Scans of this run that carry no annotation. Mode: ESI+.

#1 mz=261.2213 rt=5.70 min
243.2104:54
161.1325:53
149.1323:59
147.1165:59
135.1167:87
121.1013:100
107.0857:96
95.0859:78
93.0702:76
81.0703:75

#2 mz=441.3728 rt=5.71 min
161.1322:36
147.1166:33
123.1168:41
121.1013:44
109.1014:87
107.0857:32
95.0858:61
83.0860:32
81.0703:37
69.0704:100

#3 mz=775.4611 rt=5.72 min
775.4600:100
643.4211:3
335.0956:1
334.0826:3
333.0791:43
201.0370:1

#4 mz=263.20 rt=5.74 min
245.1900:85
227.1793:100
173.1325:43
171.1168:22
161.1326:31
133.1012:24
121.1013:32
109.1015:32
107.0858:28
95.0859:36

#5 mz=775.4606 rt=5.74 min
775.4601:100
644.4262:3
643.4146:3
335.0930:2
334.0824:9
333.0790:56
201.0374:1
184.0733:1
64.0937:1
64.0900:4

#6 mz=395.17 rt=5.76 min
312.1194:5
311.1171:49
249.0275:4
182.1538:15
121.1015:3
109.1016:3
99.1001:3
98.0968:100
96.0812:3
69.0704:3

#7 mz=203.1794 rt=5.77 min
203.1793:93
147.1167:100
133.1011:35
121.1012:25
119.0856:30
109.1014:37
107.0858:26
105.0701:46
95.0858:54
81.0703:25

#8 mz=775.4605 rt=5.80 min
775.4595:100
644.4236:2
643.4160:5
397.7511:1
335.0925:1
334.0819:7
333.1193:1
333.0789:38
275.0731:1
271.8214:1

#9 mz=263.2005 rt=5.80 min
263.2001:20
245.1896:90
227.1792:100
173.1325:45
171.1166:25
161.1323:27
121.1014:22
109.1013:30
107.0859:28
95.0859:35

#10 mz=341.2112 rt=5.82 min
341.2108:60
285.1483:34
257.1170:48
243.1014:15
229.0858:13
219.1014:100
201.0908:23
165.0546:20
109.1014:12
69.0704:56

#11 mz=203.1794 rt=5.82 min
203.1793:100
161.1323:34
147.1167:100
133.1012:68
119.0857:40
109.1014:48
107.0859:27
105.0702:72
95.0859:53
81.0703:26

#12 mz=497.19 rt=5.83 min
371.1518:47
297.0785:100
287.0573:40
285.0783:59
283.0624:52
261.0419:30
249.0418:65
245.0471:29
231.0314:49
183.0313:32

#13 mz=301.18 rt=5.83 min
301.1796:26
283.1690:12
259.1328:14
245.1171:73
219.1015:100
207.1018:17
165.0545:12
151.0389:15
95.0859:69
69.0704:13

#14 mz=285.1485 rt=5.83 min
285.1484:100
267.1381:21
229.0859:55
203.0703:25
177.0547:18
165.0547:63
121.1013:22
109.1014:28
107.0858:24
95.0859:24

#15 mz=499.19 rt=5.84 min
373.1485:46
355.1362:29
340.1130:29
299.0742:100
289.0512:31
287.0741:52
287.0381:29
285.0573:50
251.0375:66
233.0268:43

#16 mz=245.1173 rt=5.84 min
245.1172:60
227.1065:23
189.0545:31
181.0495:27
177.0545:14
165.0546:100
163.0389:22
93.0703:14
81.0704:44
69.0705:18

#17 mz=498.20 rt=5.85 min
371.1518:44
338.1173:34
299.0758:43
298.0817:38
297.0799:100
285.0811:54
283.0640:60
249.0421:86
231.0310:46
183.0316:35

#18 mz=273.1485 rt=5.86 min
273.1467:8
217.0861:15
205.0859:21
203.0697:7
199.0751:6
189.0544:58
175.0388:14
151.0386:12
145.0645:9
69.0704:100

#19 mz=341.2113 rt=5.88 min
341.2109:100
285.1485:35
257.1170:34
243.1014:15
219.1015:98
203.0698:12
201.0908:33
165.0546:16
109.1015:16
69.0705:47

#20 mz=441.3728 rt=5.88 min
147.1168:40
135.1168:39
133.1010:40
123.1170:42
121.1012:52
109.1015:100
107.0858:45
95.0859:84
81.0703:46
69.0704:90

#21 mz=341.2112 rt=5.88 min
341.2111:92
286.1519:12
285.1485:25
257.1172:24
220.1049:28
219.1016:100
203.1068:12
201.0909:38
165.0547:15
69.0705:41

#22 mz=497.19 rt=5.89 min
371.1520:21
297.0791:25
251.0575:24
249.0419:100
233.0467:44
231.0313:53
213.0420:36
197.0470:28
184.0732:45
167.0368:19

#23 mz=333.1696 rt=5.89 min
297.1483:14
265.1072:15
259.0964:22
241.0858:45
229.0861:23
203.0706:19
189.0545:19
187.0753:27
85.0653:20
69.0705:100

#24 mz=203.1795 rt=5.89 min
203.1793:100
161.1323:21
147.1167:41
133.1012:31
121.1014:16
119.0857:18
109.1014:30
107.0857:23
105.0701:15
95.0859:42

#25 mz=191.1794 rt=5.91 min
191.1793:100
149.1323:16
135.1167:58
121.1012:73
109.1014:40
107.0858:34
105.9632:16
95.0858:73
93.0702:19
69.0705:26

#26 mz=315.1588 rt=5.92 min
315.1592:26
297.1482:100
259.0963:18
241.0857:18
193.0493:84
175.0395:27
109.1014:26
106.0866:18
95.0858:18
69.0704:25

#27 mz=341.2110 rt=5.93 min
341.2105:96
285.1481:37
267.1371:15
257.1167:34
243.1010:13
219.1013:100
201.0906:30
165.0545:17
109.1013:15
69.0704:45

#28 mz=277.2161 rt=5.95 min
277.2157:54
107.0857:73
95.0858:51
95.0494:63
93.0702:100
81.0702:93
81.0339:82
79.0546:56
69.0704:74
67.0548:80

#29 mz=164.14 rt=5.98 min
164.1431:100
135.1039:1
131.9741:16
113.9638:53
107.0857:2
100.0245:2
99.9482:1
90.9480:7
72.9376:15
55.9351:1

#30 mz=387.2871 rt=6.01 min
387.2870:100
330.8213:3
189.0052:4
147.1162:5
135.1165:3
121.1010:3
105.0698:4
93.0703:5
81.0700:3
79.0545:4

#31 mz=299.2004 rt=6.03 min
299.1999:36
281.1896:22
253.1952:18
243.1379:24
189.1272:25
177.0909:29
171.1164:22
161.1324:100
147.1168:24
121.1012:18

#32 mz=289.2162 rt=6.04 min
243.2103:98
229.1949:100
219.1377:63
159.1167:86
149.1323:47
147.1168:56
135.1167:53
121.1012:49
109.1014:68
95.0858:65

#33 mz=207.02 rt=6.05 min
184.0014:3
165.9910:2
156.9908:2
150.0268:2
147.1168:16
142.9748:2
133.9746:27
119.0856:1
116.9718:3
115.9642:100

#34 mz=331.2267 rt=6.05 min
331.2276:19
271.2054:100
253.1947:48
243.2105:41
227.1792:53
161.1322:18
147.1167:23
133.1012:21
121.1013:21
109.1014:25

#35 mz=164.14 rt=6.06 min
164.1432:100
133.9537:1
131.9742:16
114.9652:1
113.9638:50
107.0859:2
100.0245:2
99.9484:1
90.9480:6
72.9376:14

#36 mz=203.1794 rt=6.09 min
203.1792:100
161.1323:32
147.1165:74
133.1010:43
119.0855:32
109.1014:37
105.0701:29
95.0858:56
84.9601:37
81.0703:24

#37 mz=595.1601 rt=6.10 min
595.1596:100
581.1399:2
580.1360:11
579.1287:2
549.1205:3
463.1013:9
445.0921:2
430.0659:3
403.0814:2
135.0440:16

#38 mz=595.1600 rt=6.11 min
595.1595:100
581.1390:8
580.1363:12
579.1309:3
549.1174:3
464.1065:5
463.1021:13
430.0664:3
404.0884:3
135.0439:27

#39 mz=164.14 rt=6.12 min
164.1432:100
147.0804:2
137.0958:1
137.0588:2
131.9742:17
119.0857:1
113.9638:55
100.0247:2
90.9481:7
72.9376:15

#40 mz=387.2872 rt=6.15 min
387.2872:100
292.0271:2
184.0734:2
133.1011:3
109.1014:2
95.0857:3
89.0604:2
81.0702:2

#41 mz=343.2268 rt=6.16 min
343.2265:15
288.1672:3
287.1638:24
220.1048:9
219.1013:100
191.0701:3
175.1115:5
137.1324:6
95.0858:4
81.0703:4

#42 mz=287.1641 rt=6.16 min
287.1639:21
217.0858:29
205.0858:50
203.0701:35
191.0701:51
189.0544:54
177.0545:23
165.0545:100
123.1169:39
81.0704:28

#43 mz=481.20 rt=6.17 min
345.0628:27
343.0842:14
343.0464:14
329.0675:45
307.0480:21
305.0312:9
294.0359:11
293.0316:100
291.0159:18
275.0205:30

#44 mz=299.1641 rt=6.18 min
299.1642:91
261.1116:22
243.1013:43
225.0908:22
215.1066:32
203.1066:32
201.0907:25
175.1116:100
147.0439:18
69.0705:21

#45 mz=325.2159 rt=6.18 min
325.2160:100
269.1531:18
257.1535:16
255.1374:4
251.1426:5
203.1064:17
201.0909:28
185.0957:5
173.0962:4
69.0705:15

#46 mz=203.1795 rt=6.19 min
203.1793:100
161.1323:20
147.1167:45
133.1012:23
119.0857:20
109.1014:36
107.0858:30
105.0701:20
95.0859:53
56.9655:19

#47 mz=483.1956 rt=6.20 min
347.0588:28
331.0633:63
330.0706:18
309.0445:24
296.0298:20
295.0272:100
294.0365:34
293.0317:19
281.0106:15
277.0173:30

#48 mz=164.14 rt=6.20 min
164.1432:100
135.1043:1
133.9534:1
131.9742:18
113.9638:56
107.0857:2
100.0246:2
93.0704:2
90.9480:6
72.9377:16

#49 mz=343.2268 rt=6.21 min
343.2265:16
287.1639:24
220.1046:9
219.1013:100
205.0860:3
175.1115:5
137.1324:7
123.1169:4
95.0858:5
81.0703:4

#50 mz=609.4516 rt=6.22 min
145.1014:64
133.1013:45
131.0856:51
121.1011:56
119.0859:52
107.0856:47
95.0859:100
93.0703:48
81.0703:72
67.0547:53

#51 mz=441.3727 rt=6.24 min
161.1322:53
147.1165:41
135.1166:45
121.1014:60
109.1013:95
107.0857:52
95.0858:86
83.0860:44
81.0703:57
69.0704:100

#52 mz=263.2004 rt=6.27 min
245.1897:76
227.1792:100
173.1323:42
171.1167:24
161.1324:29
133.1013:24
121.1013:23
109.1014:27
107.0857:23
95.0859:28

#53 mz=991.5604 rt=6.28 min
991.5617:32
829.5071:17
769.3643:9
698.3436:28
697.3403:100
536.2917:8
535.2875:43
405.1361:22
365.1048:4
347.0946:15

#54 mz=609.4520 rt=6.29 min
197.1322:64
183.1165:53
145.1011:57
109.1014:60
107.0858:56
95.0859:100
93.0703:76
81.0704:98
69.0705:65
67.0548:60

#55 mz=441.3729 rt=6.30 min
340.3212:44
147.1169:46
123.1170:50
121.1012:51
109.1014:92
107.0857:45
95.0858:83
83.0859:44
81.0703:50
69.0704:100

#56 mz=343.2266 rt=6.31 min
343.2263:32
219.1009:15
165.0545:27
151.0387:100
137.1323:18
123.1170:29
109.1013:33
95.0858:40
81.0703:33
69.0704:18

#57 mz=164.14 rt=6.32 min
164.1431:100
147.0440:2
131.9741:16
113.9638:56
107.0858:2
100.0246:2
93.0702:2
90.9480:6
72.9376:15
64.9268:2

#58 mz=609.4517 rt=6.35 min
185.1322:56
183.1171:64
159.1167:56
145.1011:52
121.1012:59
109.1013:52
95.0858:98
93.0702:59
81.0703:100
67.0549:55

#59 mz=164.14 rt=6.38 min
164.1432:100
135.1040:1
131.9742:15
119.0855:1
115.9432:1
113.9638:45
107.0858:1
100.0245:2
90.9480:5
72.9376:11

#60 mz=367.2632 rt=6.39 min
159.1166:70
145.1010:76
133.1013:71
131.0856:59
119.0856:100
109.1013:67
107.0857:66
105.0701:75
95.0857:61
93.0704:59

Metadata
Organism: Euphorbiaceae
Instrument: Q-Exactive Plus
Preparation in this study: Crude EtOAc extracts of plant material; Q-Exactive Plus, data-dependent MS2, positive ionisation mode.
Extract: ethyl acetate
Method: Q-Exactive Plus, ddMS2, positive mode
Setting: New Caledonia
Material: plant crude extract
Data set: New Caledonian Euphorbiaceae part1
Keywords: euphorbiaceae, new-caledonia
MassIVE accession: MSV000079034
